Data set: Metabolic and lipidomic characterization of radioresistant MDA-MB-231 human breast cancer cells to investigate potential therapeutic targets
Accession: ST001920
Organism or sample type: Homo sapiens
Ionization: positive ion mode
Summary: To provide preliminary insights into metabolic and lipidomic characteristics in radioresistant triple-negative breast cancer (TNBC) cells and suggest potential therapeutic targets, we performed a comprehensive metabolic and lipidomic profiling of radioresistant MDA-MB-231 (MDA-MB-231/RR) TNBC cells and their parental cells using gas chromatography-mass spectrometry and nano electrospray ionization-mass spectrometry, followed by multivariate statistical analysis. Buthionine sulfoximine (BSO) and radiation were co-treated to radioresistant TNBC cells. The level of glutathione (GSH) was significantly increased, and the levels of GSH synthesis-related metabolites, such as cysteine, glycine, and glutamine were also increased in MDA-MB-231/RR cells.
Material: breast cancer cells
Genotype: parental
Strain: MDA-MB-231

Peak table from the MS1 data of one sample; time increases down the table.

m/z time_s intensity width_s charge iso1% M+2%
625.0 81 2.1e4 8 - - -
794.5 81 1.6e4 10 - - -
584.6 81 1.6e4 3 - - -
600.5 81 1.5e4 21 - - -
612.9 82 2.9e4 6 - - -
782.5 82 2.7e4 9 - - -
809.5 82 1.9e4 8 - - -
1008.5 82 1.8e4 3 - - -
744.4 82 1.8e4 11 1 59 -
810.5 82 2.4e4 7 - - -
985.3 82 2.2e4 8 1 73 -
564.4 82 2.1e4 3 - - -
780.6 82 1.5e4 2 - - -
782.7 82 2.6e4 3 - - -
817.2 82 2.5e4 5 - - -
632.9 82 2.1e4 6 - - -
1040.4 82 1.9e4 5 - - -
591.9 82 1.8e4 7 - - -
590.3 82 1.7e4 6 - - -
1058.4 82 1.6e4 3 - - -
808.8 82 2.0e4 4 - - -
985.3 82 1.7e4 1 - - -
735.6 82 1.6e4 5 - - -
687.6 82 1.5e4 6 - - -
680.1 82 1.5e4 3 - - -
906.1 82 1.4e4 1 - - -
608.1 82 2.1e4 3 - - -
825.1 82 2.1e4 7 - - -
721.5 82 2.0e4 1 - - -
704.4 82 1.9e4 3 1 55 -
766.5 82 1.6e4 11 - - -
799.5 82 1.6e4 4 - - -
1038.0 82 1.4e4 1 1 72 -
706.4 82 2.1e4 5 1 57 -
774.5 82 1.9e4 5 - - -
1055.8 82 1.6e4 6 - - -
719.6 82 1.6e4 5 - - -
1008.7 82 1.5e4 1 - - -
670.1 82 1.5e4 1 - - -
575.6 82 1.4e4 4 - - -
578.1 82 2.7e4 3 - - -
759.7 82 2.7e4 2 - - -
537.2 82 1.9e4 9 - - -
744.5 82 1.8e4 12 - - -
616.9 82 1.7e4 13 - - -
813.5 82 1.7e4 6 - - -
769.4 82 1.7e4 3 - - -
687.4 82 1.6e4 2 - - -
735.5 82 1.6e4 8 - - -
1034.8 82 1.4e4 2 - - -
747.0 82 1.4e4 1 - - -
624.9 82 2.8e4 3 - - -
1008.9 82 2.0e4 9 - - -
895.2 82 1.9e4 6 - - -
562.6 82 1.8e4 4 - - -
632.9 82 1.8e4 15 - - -
798.6 82 1.8e4 6 - - -
718.0 82 1.6e4 5 - - -
1009.4 83 3.0e4 7 - - -
757.9 83 2.1e4 3 - - -
522.7 83 1.9e4 7 - - -
833.4 83 1.9e4 6 - - -
986.3 83 1.8e4 3 - - -
798.2 83 1.6e4 3 - - -
593.1 83 2.5e4 1 - - -
815.0 83 2.5e4 10 - - -
775.7 83 1.9e4 2 - - -
1035.6 83 1.8e4 11 - - -
732.0 83 1.7e4 1 - - -
1056.7 83 1.5e4 3 1 68 -
606.8 83 1.5e4 2 - - -
795.4 83 1.8e4 3 - - -
522.5 83 1.7e4 3 - - -
687.0 83 1.6e4 6 - - -
537.3 83 1.6e4 1 - - -
1014.7 83 1.5e4 4 - - -
780.4 83 1.5e4 7 - - -
773.8 83 1.5e4 4 - - -
686.1 83 1.5e4 4 - - -
1169.6 83 1.5e4 2 - - -
759.1 83 3.1e4 3 - - -
703.4 83 1.7e4 3 - - -
1035.6 83 1.6e4 6 - - -
1037.0 83 1.5e4 7 - - -
599.7 83 1.4e4 2 - - -
593.8 83 2.2e4 8 - - -
592.2 83 1.9e4 7 - - -
685.1 83 1.9e4 6 - - -
808.2 83 1.8e4 3 - - -
684.5 83 1.6e4 4 - - -
639.5 83 1.4e4 1 - - -
718.5 83 2.5e4 6 - - -
627.3 83 2.2e4 2 - - -
641.0 83 1.7e4 9 - - -
612.8 83 2.0e4 18 - - -
590.8 83 1.9e4 5 - - -
833.6 83 1.8e4 2 - - -
734.8 84 1.8e4 1 - - -
821.6 84 1.8e4 2 - - -
613.2 84 1.6e4 1 - - -
